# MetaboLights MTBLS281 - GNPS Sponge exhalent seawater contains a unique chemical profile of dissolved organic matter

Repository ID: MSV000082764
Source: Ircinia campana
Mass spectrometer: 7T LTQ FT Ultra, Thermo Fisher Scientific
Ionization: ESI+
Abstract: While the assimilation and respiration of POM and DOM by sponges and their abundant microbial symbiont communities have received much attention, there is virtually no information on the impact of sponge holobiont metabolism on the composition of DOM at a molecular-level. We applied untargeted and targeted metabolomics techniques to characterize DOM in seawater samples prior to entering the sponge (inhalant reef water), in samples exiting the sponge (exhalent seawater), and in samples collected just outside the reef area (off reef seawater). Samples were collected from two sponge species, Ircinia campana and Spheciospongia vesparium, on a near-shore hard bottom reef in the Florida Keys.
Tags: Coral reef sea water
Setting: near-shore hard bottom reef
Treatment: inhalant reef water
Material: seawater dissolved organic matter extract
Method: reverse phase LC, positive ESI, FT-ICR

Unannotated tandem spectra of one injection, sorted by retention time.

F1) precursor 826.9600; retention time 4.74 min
425.1996 : 17, 463.1314 : 12, 547.9634 : 13, 618.0825 : 11, 665.4351 : 12, 684.3712 : 13, 782.1940 : 26, 791.1600 : 28, 808.1586 : 77, 809.1245 : 100.

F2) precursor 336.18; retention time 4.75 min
272.1313 : 5, 274.2090 : 9, 276.1313 : 8, 290.1220 : 12, 292.0994 : 15, 300.1144 : 9, 301.0590 : 8, 308.1189 : 5, 318.0715 : 100, 319.0574 : 50.

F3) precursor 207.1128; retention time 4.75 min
151.0808 : 10, 161.0820 : 22, 163.2026 : 29, 164.1092 : 10, 165.1191 : 19, 174.9357 : 11, 177.1562 : 12, 178.9799 : 23, 189.0457 : 100, 190.1278 : 20.

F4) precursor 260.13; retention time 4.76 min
170.1044 : 8, 186.0712 : 7, 196.1671 : 14, 198.0703 : 12, 214.0446 : 24, 216.1526 : 15, 224.0023 : 10, 241.0031 : 7, 242.0657 : 100, 242.9633 : 15.

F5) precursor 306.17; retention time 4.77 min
244.1753 : 8, 247.1553 : 8, 256.2333 : 12, 260.1433 : 15, 261.0940 : 12, 262.1027 : 21, 274.1687 : 45, 287.2018 : 10, 288.0965 : 100, 289.1938 : 51.

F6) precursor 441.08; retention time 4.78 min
377.0264 : 6, 395.0521 : 13, 396.1426 : 8, 397.0255 : 8, 404.1509 : 5, 405.0956 : 12, 422.1904 : 25, 423.0448 : 100, 424.1526 : 22, 432.1820 : 4.

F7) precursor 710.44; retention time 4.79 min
449.0889 : 7, 525.8208 : 8, 622.6910 : 8, 651.2987 : 7, 665.0650 : 10, 666.1445 : 14, 672.1370 : 8, 675.0438 : 14, 692.1153 : 100, 693.0836 : 28.

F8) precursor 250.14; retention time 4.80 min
176.1334 : 6, 190.2138 : 12, 204.1243 : 13, 205.1024 : 5, 206.1548 : 17, 222.0666 : 5, 231.1015 : 4, 232.0610 : 100, 233.0676 : 22.

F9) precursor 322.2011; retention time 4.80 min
123.0550 : 8, 192.1169 : 15, 193.1048 : 33, 261.1978 : 10, 277.0949 : 11, 279.0485 : 12, 287.0328 : 9, 295.1162 : 11, 305.0512 : 100, 306.1169 : 20.

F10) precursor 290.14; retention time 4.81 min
216.1164 : 5, 218.0423 : 5, 230.0681 : 9, 244.0954 : 25, 245.1329 : 12, 246.0806 : 20, 254.1456 : 16, 262.1070 : 9, 272.1285 : 100, 273.0572 : 38.

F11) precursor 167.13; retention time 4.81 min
109.0363 : 5, 110.9883 : 100, 121.0278 : 6, 125.0077 : 37, 125.8846 : 19, 138.9643 : 9, 140.1249 : 22, 148.9577 : 30, 150.0028 : 24.

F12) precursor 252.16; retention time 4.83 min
164.0621 : 13, 191.9381 : 8, 206.0160 : 10, 208.1501 : 9, 216.0271 : 5, 224.0822 : 9, 234.0948 : 100, 235.0951 : 12.

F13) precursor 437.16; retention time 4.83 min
222.1745 : 4, 375.1264 : 8, 391.1853 : 17, 392.1258 : 8, 393.2218 : 9, 401.0490 : 10, 418.1951 : 18, 419.0427 : 100, 420.0856 : 33.

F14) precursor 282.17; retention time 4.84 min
219.9905 : 6, 222.1764 : 36, 223.0912 : 5, 236.0660 : 14, 237.0705 : 7, 238.1484 : 9, 246.0846 : 10, 254.0130 : 7, 264.0643 : 100, 265.1400 : 15.

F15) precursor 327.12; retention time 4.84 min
281.0864 : 13, 283.0544 : 6, 291.0816 : 8, 308.2338 : 11, 309.1810 : 100, 310.0468 : 15.

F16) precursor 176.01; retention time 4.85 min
115.0019 : 7, 130.0370 : 46, 131.1325 : 5, 132.0988 : 5, 133.0241 : 9, 134.0711 : 17, 134.8903 : 6, 147.9782 : 17, 157.9971 : 100, 159.0102 : 42.

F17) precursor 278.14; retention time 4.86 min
174.1840 : 9, 192.0322 : 7, 218.0923 : 8, 232.0350 : 14, 233.0822 : 10, 234.1140 : 22, 236.0793 : 6, 250.2606 : 7, 260.1169 : 100, 261.0854 : 17.

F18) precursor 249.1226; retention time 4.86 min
203.0749 : 16, 203.9989 : 9, 205.1451 : 15, 205.9394 : 4, 207.0765 : 7, 218.9202 : 6, 221.0979 : 5, 230.1092 : 11, 231.0565 : 100, 232.1507 : 15.

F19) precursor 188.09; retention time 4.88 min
110.9168 : 8, 126.0212 : 10, 128.0974 : 7, 142.0161 : 34, 145.9461 : 13, 146.9044 : 6, 159.9085 : 9, 169.9590 : 100, 170.9989 : 15, 188.0883 : 21.

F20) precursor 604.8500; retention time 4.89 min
526.4465 : 8, 541.7095 : 9, 559.1572 : 6, 560.0945 : 14, 561.2606 : 9, 568.1127 : 13, 568.9442 : 37, 574.8896 : 7, 586.1733 : 85, 587.1675 : 100.

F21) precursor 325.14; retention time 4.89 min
235.2289 : 4, 263.2447 : 6, 268.1755 : 28, 269.1829 : 33, 279.0956 : 13, 281.0889 : 10, 289.1183 : 9, 307.0523 : 100, 308.0553 : 16.

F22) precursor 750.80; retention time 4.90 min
412.1140 : 17, 569.9440 : 18, 624.9187 : 19, 707.2378 : 20, 708.0836 : 17, 714.3594 : 18, 714.9510 : 22, 716.1505 : 18, 731.9685 : 64, 732.9843 : 100.

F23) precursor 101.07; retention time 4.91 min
58.9207 : 56, 72.9479 : 7, 73.9814 : 56, 82.9909 : 100, 83.9710 : 53.

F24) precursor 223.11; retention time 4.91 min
148.0150 : 5, 161.9471 : 4, 163.0346 : 8, 164.0865 : 5, 177.0117 : 16, 179.1606 : 7, 195.0465 : 5, 204.0466 : 12, 205.0396 : 100, 206.0367 : 11.

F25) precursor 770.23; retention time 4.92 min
491.9782 : 14, 590.1404 : 19, 654.7212 : 18, 719.7574 : 16, 725.1321 : 16, 725.9796 : 17, 734.1166 : 58, 735.0377 : 30, 752.0698 : 100, 752.6242 : 19.

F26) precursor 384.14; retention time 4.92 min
252.0937 : 4, 322.1473 : 7, 324.0374 : 7, 337.9807 : 17, 338.9396 : 6, 340.1714 : 18, 348.0707 : 14, 348.9999 : 5, 366.0909 : 100, 367.0443 : 28.

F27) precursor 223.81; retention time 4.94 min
163.0429 : 8, 164.0561 : 8, 165.1463 : 7, 177.0157 : 10, 178.0385 : 23, 179.0139 : 8, 180.1272 : 6, 205.0026 : 100, 206.0416 : 67, 207.0483 : 6.

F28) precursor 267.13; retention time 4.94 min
166.1511 : 10, 178.9883 : 6, 205.0660 : 6, 221.0715 : 18, 221.9314 : 5, 223.0585 : 9, 231.0847 : 9, 239.1340 : 5, 249.0872 : 100, 250.0569 : 12.

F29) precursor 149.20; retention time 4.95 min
86.9648 : 14, 93.1115 : 8, 102.9856 : 10, 106.0213 : 9, 107.0769 : 18, 119.1306 : 16, 121.0354 : 53, 127.1458 : 9, 130.9998 : 100, 132.0273 : 32.

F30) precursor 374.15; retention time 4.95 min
312.1006 : 7, 328.0479 : 12, 329.1226 : 12, 330.1582 : 12, 331.2327 : 5, 338.1154 : 12, 339.0398 : 16, 355.1631 : 16, 356.0645 : 100, 356.9767 : 54.

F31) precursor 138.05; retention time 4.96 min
58.0687 : 5, 81.9645 : 20, 82.9178 : 13, 95.0405 : 11, 97.0184 : 27, 109.8830 : 100, 111.0506 : 32, 116.9221 : 7, 119.9753 : 47, 121.0076 : 32.

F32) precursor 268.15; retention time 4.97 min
168.0722 : 5, 193.9336 : 5, 206.2055 : 5, 208.0082 : 13, 212.1047 : 6, 222.1105 : 15, 224.1304 : 11, 232.0670 : 6, 250.0670 : 100, 250.9390 : 11.

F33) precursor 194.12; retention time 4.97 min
148.0880 : 100, 151.9753 : 5, 152.9811 : 9, 165.9795 : 6, 175.9947 : 44, 177.1802 : 5.

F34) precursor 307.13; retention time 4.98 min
243.1213 : 6, 261.1262 : 8, 262.0941 : 12, 263.1324 : 11, 264.1458 : 5, 271.0492 : 5, 274.1559 : 9, 288.1852 : 21, 289.0724 : 100, 290.1149 : 19.

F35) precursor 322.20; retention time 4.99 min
122.9466 : 10, 192.1019 : 58, 208.0254 : 22, 262.1535 : 9, 276.1722 : 19, 278.1373 : 9, 286.1135 : 11, 294.1844 : 13, 304.1476 : 100, 305.0971 : 29.

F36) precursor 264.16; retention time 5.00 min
204.0735 : 10, 215.0828 : 17, 218.1079 : 17, 220.1776 : 11, 232.0904 : 7, 246.0640 : 100, 247.1083 : 14.

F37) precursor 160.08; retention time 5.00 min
99.9956 : 11, 113.9383 : 25, 116.1114 : 4, 117.8633 : 6, 118.9869 : 6, 128.0183 : 12, 129.9938 : 5, 132.0595 : 5, 141.9693 : 100, 143.1183 : 19.

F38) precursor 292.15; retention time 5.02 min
230.0516 : 5, 246.0479 : 8, 247.0451 : 5, 248.0510 : 8, 256.1590 : 9, 274.0654 : 100, 275.0666 : 20.

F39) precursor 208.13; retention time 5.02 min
102.9583 : 20, 130.9452 : 100, 148.9135 : 59, 152.0517 : 8, 162.0483 : 15, 164.0685 : 9, 166.0949 : 17, 180.0129 : 19, 190.0210 : 98, 191.1620 : 9.

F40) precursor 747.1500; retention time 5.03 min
384.0659 : 29, 542.4770 : 27, 617.2947 : 23, 702.3109 : 37, 710.1159 : 32, 710.6857 : 24, 711.8657 : 34, 725.3547 : 29, 728.3676 : 100, 729.0754 : 77.

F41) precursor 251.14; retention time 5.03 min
190.0823 : 6, 191.0942 : 5, 205.0550 : 15, 206.0131 : 6, 207.1392 : 16, 223.1061 : 12, 232.0434 : 8, 233.0893 : 100, 234.0607 : 14.

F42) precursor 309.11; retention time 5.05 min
247.1469 : 9, 249.0613 : 6, 263.1134 : 11, 264.2459 : 9, 265.1004 : 17, 273.1826 : 6, 281.0962 : 6, 290.2016 : 26, 291.0831 : 100, 292.0531 : 22.

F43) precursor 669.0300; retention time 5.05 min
518.2430 : 17, 552.1100 : 14, 604.9633 : 12, 607.1378 : 19, 625.2075 : 14, 632.0803 : 22, 633.3234 : 27, 650.0947 : 84, 651.1035 : 100, 659.9580 : 15.

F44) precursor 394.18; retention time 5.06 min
332.2104 : 5, 334.1142 : 8, 348.0370 : 8, 349.0136 : 7, 350.0689 : 13, 351.1784 : 4, 358.0119 : 9, 359.0988 : 10, 376.0835 : 100, 376.9764 : 28.

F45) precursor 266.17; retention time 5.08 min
180.1389 : 5, 206.2205 : 10, 220.0646 : 12, 222.0598 : 22, 224.1642 : 4, 230.0940 : 7, 248.0773 : 100, 248.9828 : 20.

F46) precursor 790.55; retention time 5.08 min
420.2188 : 18, 432.2975 : 17, 441.2106 : 15, 580.4057 : 13, 710.1244 : 18, 746.2516 : 21, 754.0134 : 31, 760.3127 : 16, 772.0899 : 100, 773.0047 : 41.

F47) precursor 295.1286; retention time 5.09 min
233.0804 : 7, 235.0524 : 9, 249.1469 : 13, 250.1222 : 8, 251.1205 : 10, 259.1734 : 7, 267.2008 : 5, 276.2352 : 19, 277.0830 : 100, 277.9961 : 21.

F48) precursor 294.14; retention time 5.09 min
230.1567 : 8, 234.1446 : 10, 248.1650 : 16, 249.1843 : 6, 250.1367 : 9, 258.0780 : 8, 266.0156 : 9, 275.1336 : 14, 276.0441 : 100, 277.0070 : 15.

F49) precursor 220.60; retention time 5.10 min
174.1138 : 13, 174.9958 : 19, 176.0466 : 14, 177.0158 : 15, 178.0585 : 16, 178.9973 : 17, 192.1367 : 12, 193.0555 : 15, 202.0737 : 67, 203.0021 : 100.

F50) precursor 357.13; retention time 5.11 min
283.0247 : 5, 296.0445 : 5, 310.1699 : 9, 311.1157 : 13, 312.1168 : 10, 313.0876 : 9, 320.9730 : 16, 338.1411 : 32, 339.0665 : 100, 340.0648 : 28.

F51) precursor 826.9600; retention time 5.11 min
417.2310 : 29, 649.6822 : 37, 690.7957 : 25, 780.6666 : 23, 783.1559 : 26, 790.2116 : 23, 791.0473 : 60, 791.5933 : 44, 808.0954 : 100, 808.9466 : 93.

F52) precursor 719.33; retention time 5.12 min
585.4015 : 10, 618.9271 : 8, 630.2285 : 29, 675.1192 : 19, 682.5544 : 10, 683.3586 : 11, 689.2419 : 11, 700.9770 : 100, 702.1776 : 34, 709.6466 : 10.

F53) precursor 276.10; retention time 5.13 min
216.0111 : 11, 230.1273 : 26, 231.0642 : 9, 232.1360 : 17, 240.1423 : 7, 244.0164 : 10, 246.1103 : 6, 248.1776 : 15, 258.0832 : 100, 259.0202 : 30.

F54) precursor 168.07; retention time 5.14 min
122.0126 : 5, 123.9535 : 4, 125.9427 : 100, 136.0623 : 7, 140.0159 : 9, 150.0048 : 41, 151.0121 : 7.

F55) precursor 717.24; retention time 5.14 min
408.3917 : 13, 538.5961 : 13, 610.9789 : 20, 631.3660 : 13, 637.0058 : 21, 653.1661 : 15, 673.0895 : 14, 699.2361 : 100, 700.0380 : 18, 706.4264 : 18.

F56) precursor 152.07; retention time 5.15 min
82.9431 : 20, 106.0670 : 6, 108.0070 : 5, 109.9570 : 100, 110.9940 : 30, 111.9449 : 6, 123.9510 : 27, 125.1124 : 18, 133.9343 : 47, 134.9806 : 88.

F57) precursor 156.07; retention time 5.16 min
96.0379 : 9, 99.9894 : 5, 110.0355 : 27, 110.9566 : 5, 112.9609 : 5, 113.9463 : 100, 126.0101 : 5, 127.9807 : 31, 137.9217 : 78, 139.0371 : 15.

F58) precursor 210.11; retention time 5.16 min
135.9463 : 5, 150.0090 : 58, 164.0891 : 18, 168.0982 : 6, 182.1428 : 8, 192.0616 : 100, 193.0023 : 34.

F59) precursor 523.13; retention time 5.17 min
461.1776 : 10, 469.0628 : 5, 477.0771 : 16, 479.1448 : 16, 486.1963 : 4, 487.0543 : 16, 488.1016 : 6, 504.1374 : 32, 505.1201 : 100, 506.1052 : 22.

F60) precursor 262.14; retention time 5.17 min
202.0485 : 12, 203.1664 : 7, 216.1342 : 21, 217.0473 : 8, 218.2510 : 12, 219.0718 : 17, 220.1406 : 14, 234.0747 : 11, 244.0761 : 100, 245.0702 : 24.

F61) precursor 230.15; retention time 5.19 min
95.9076 : 11, 96.9008 : 15, 113.9555 : 35, 126.1043 : 21, 152.0876 : 9, 170.0279 : 16, 188.2018 : 10, 194.0442 : 18, 212.0947 : 100, 213.1167 : 23.

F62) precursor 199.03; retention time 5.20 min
80.9782 : 16, 82.9680 : 23, 97.0775 : 34, 111.1502 : 19, 121.0306 : 23, 157.8979 : 28, 163.0459 : 16, 180.0125 : 18, 181.0994 : 100, 182.0254 : 22.

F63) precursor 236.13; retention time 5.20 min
176.0411 : 10, 178.0067 : 13, 190.1187 : 22, 191.0607 : 5, 192.0978 : 10, 194.1569 : 8, 204.1297 : 6, 208.0655 : 5, 217.9912 : 100, 219.1125 : 13.

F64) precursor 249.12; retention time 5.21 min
189.1733 : 4, 203.1191 : 14, 205.1712 : 6, 207.1129 : 6, 220.9916 : 7, 230.1276 : 5, 231.0408 : 100, 231.9957 : 7.

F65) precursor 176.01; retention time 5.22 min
100.8669 : 6, 116.0269 : 5, 129.9553 : 28, 130.9742 : 5, 131.9802 : 8, 133.0376 : 25, 134.0712 : 25, 134.8767 : 5, 148.1259 : 37, 158.0534 : 100.

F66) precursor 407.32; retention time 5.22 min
345.1075 : 9, 348.1391 : 5, 361.1259 : 12, 362.3257 : 10, 363.1865 : 15, 364.3932 : 6, 371.0873 : 10, 372.2334 : 9, 389.0677 : 100, 390.0947 : 61.

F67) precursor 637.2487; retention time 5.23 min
564.9326 : 7, 575.3834 : 6, 590.7709 : 6, 591.9089 : 7, 593.3000 : 10, 594.3645 : 6, 601.1727 : 19, 618.6074 : 10, 619.1711 : 100, 620.1957 : 30.

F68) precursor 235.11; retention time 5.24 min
179.0562 : 11, 189.0641 : 6, 191.0152 : 10, 193.0528 : 5, 207.1183 : 4, 217.0584 : 100, 218.0166 : 4.

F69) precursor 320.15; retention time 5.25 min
230.1306 : 9, 258.1902 : 11, 274.2242 : 10, 276.1713 : 9, 284.0736 : 11, 302.0963 : 100, 302.9273 : 15.

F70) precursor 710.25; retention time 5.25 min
663.1070 : 21, 664.0955 : 8, 665.0400 : 14, 666.3954 : 11, 674.1790 : 20, 674.7620 : 21, 683.5709 : 17, 692.0109 : 100, 692.9431 : 13, 700.8550 : 19.

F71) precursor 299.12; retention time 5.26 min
238.1882 : 10, 239.0112 : 8, 253.1114 : 17, 254.0606 : 10, 255.2324 : 14, 263.0531 : 9, 271.1852 : 6, 280.0728 : 38, 281.0791 : 100, 282.0912 : 22.

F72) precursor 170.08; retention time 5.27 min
109.9920 : 18, 111.0182 : 13, 111.9709 : 9, 123.9178 : 19, 126.1163 : 7, 127.9359 : 54, 138.0050 : 8, 141.9783 : 23, 151.9523 : 100, 152.9122 : 12.

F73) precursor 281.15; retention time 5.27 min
193.0760 : 10, 207.1027 : 6, 219.1721 : 7, 235.0678 : 10, 236.1272 : 7, 237.1252 : 11, 245.3070 : 11, 262.1740 : 6, 263.1020 : 100, 264.1161 : 13.

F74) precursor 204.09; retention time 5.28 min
125.9033 : 37, 145.1137 : 5, 159.9182 : 9, 161.1418 : 5, 162.1435 : 9, 167.9612 : 23, 171.9985 : 6, 176.1219 : 16, 185.9947 : 100, 187.1615 : 10.

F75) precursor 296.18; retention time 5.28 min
232.0770 : 7, 234.0693 : 8, 236.0659 : 14, 250.1634 : 23, 251.0877 : 7, 252.0929 : 14, 260.1322 : 14, 277.3146 : 7, 278.1150 : 100, 279.1020 : 33.

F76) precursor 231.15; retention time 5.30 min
96.9843 : 15, 113.9579 : 24, 114.9740 : 15, 125.8714 : 12, 171.0983 : 13, 187.1856 : 24, 195.0686 : 22, 203.0371 : 16, 213.0993 : 100, 214.0259 : 19.

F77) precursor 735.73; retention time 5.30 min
394.8971 : 11, 655.1959 : 9, 656.1824 : 17, 673.1771 : 18, 691.1059 : 11, 699.0959 : 9, 700.1249 : 13, 717.1681 : 100, 718.1030 : 33, 718.8670 : 9.

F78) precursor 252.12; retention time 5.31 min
164.0886 : 10, 178.0660 : 8, 189.0441 : 6, 192.1158 : 10, 206.0438 : 24, 208.0872 : 12, 224.2412 : 6, 233.0226 : 18, 234.1013 : 100, 235.1718 : 17.

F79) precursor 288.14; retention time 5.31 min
150.9908 : 6, 168.0217 : 47, 228.0621 : 5, 234.1558 : 18, 242.0569 : 6, 244.0847 : 13, 252.0812 : 33, 260.0170 : 4, 270.1199 : 100, 271.1038 : 15.

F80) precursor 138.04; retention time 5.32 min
82.0097 : 11, 95.8939 : 100, 97.0257 : 42, 110.0861 : 34, 111.0258 : 34, 120.0787 : 35, 121.0045 : 42.

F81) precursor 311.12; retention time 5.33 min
249.0796 : 6, 265.0596 : 15, 266.1523 : 5, 267.1334 : 16, 275.1202 : 10, 276.1025 : 5, 278.9955 : 6, 283.2017 : 7, 293.0296 : 100, 294.0965 : 14.

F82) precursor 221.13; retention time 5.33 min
175.1796 : 5, 177.1596 : 5, 179.0114 : 4, 192.9818 : 5, 203.0288 : 100, 204.0315 : 7.

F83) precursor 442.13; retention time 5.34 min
378.1136 : 7, 396.1202 : 8, 397.0779 : 8, 398.1457 : 9, 405.1591 : 6, 406.0651 : 14, 407.0493 : 14, 423.1815 : 49, 424.0685 : 100, 425.0401 : 38.

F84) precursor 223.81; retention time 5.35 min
163.1127 : 15, 164.0550 : 18, 177.0845 : 11, 178.1191 : 22, 179.1486 : 14, 182.1107 : 10, 196.1698 : 13, 205.0538 : 82, 206.0800 : 100, 207.0658 : 14.

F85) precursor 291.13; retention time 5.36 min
166.1658 : 4, 168.0837 : 7, 245.0694 : 10, 245.9834 : 5, 247.1166 : 7, 272.1040 : 11, 273.0144 : 100, 274.0619 : 12, 291.1284 : 16.

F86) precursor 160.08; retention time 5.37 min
73.9221 : 7, 100.0513 : 14, 113.9660 : 19, 116.0762 : 9, 117.9896 : 24, 118.8341 : 5, 128.0874 : 8, 132.0780 : 13, 141.9790 : 100, 142.9480 : 12.

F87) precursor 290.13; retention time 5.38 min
168.0840 : 43, 228.0645 : 5, 230.0797 : 7, 234.0615 : 15, 244.0648 : 6, 246.0946 : 11, 252.1074 : 26, 271.0244 : 9, 272.0663 : 100, 272.9515 : 11.

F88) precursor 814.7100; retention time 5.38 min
389.8590 : 30, 463.2536 : 18, 471.2719 : 19, 578.2864 : 34, 762.4483 : 17, 765.3943 : 17, 770.3519 : 26, 774.1035 : 17, 778.0941 : 20, 796.1642 : 100.

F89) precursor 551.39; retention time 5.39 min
453.1416 : 9, 479.2362 : 8, 489.2642 : 8, 505.0134 : 9, 505.9693 : 11, 507.0195 : 19, 508.2188 : 8, 515.0902 : 22, 533.1157 : 100, 534.1307 : 60.

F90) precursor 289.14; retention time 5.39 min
168.0170 : 44, 169.0937 : 20, 234.0863 : 11, 244.0919 : 10, 245.1064 : 13, 252.1079 : 24, 253.1138 : 24, 270.1192 : 36, 271.0859 : 100, 272.1112 : 30.

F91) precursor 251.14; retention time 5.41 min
176.1536 : 21, 189.1147 : 30, 192.9696 : 7, 204.9824 : 11, 206.1372 : 6, 207.0558 : 13, 223.1602 : 7, 232.2408 : 15, 233.0427 : 100, 234.0612 : 15.

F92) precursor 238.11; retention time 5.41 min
191.9973 : 100, 194.0191 : 4, 220.0266 : 40, 220.9749 : 6.

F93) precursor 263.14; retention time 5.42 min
203.1227 : 8, 217.0919 : 19, 218.0013 : 6, 219.1059 : 17, 220.1030 : 8, 221.0278 : 5, 235.1058 : 8, 244.1563 : 12, 245.1107 : 100, 246.0719 : 21.

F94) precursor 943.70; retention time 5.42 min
474.8484 : 23, 551.2428 : 42, 645.4033 : 47, 758.4022 : 37, 828.1100 : 40, 863.3782 : 37, 899.9838 : 37, 907.9907 : 33, 924.9933 : 76, 925.8369 : 100.

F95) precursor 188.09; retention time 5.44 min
84.0108 : 9, 125.8689 : 15, 128.0267 : 17, 142.0506 : 22, 146.1575 : 12, 155.8678 : 7, 160.1710 : 9, 170.0305 : 100, 171.0765 : 14, 188.0919 : 28.

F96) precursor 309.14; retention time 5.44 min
247.0723 : 15, 248.1834 : 6, 249.0556 : 8, 263.0778 : 10, 264.0556 : 12, 265.2205 : 12, 273.0436 : 9, 290.1258 : 21, 291.0819 : 100, 292.0414 : 34.

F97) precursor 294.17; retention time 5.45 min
230.1976 : 14, 234.1623 : 9, 248.0700 : 14, 249.0974 : 5, 250.0905 : 12, 258.1643 : 9, 266.1075 : 5, 276.1155 : 100, 277.1040 : 14.

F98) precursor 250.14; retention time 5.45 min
188.0195 : 5, 189.1550 : 5, 190.0407 : 5, 203.9828 : 16, 205.0531 : 6, 206.0812 : 11, 221.9550 : 11, 231.1043 : 8, 232.0620 : 100, 232.9548 : 23.

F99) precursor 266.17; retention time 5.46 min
180.1393 : 5, 206.0324 : 5, 206.9408 : 4, 220.1372 : 10, 222.0788 : 8, 230.1221 : 11, 234.0385 : 6, 238.1563 : 6, 248.0255 : 100, 248.9923 : 13.

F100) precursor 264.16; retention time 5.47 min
190.0729 : 5, 204.1429 : 14, 206.0583 : 6, 218.1045 : 18, 219.1416 : 6, 220.1663 : 13, 232.0396 : 8, 236.2438 : 5, 246.1231 : 100, 247.0667 : 13.
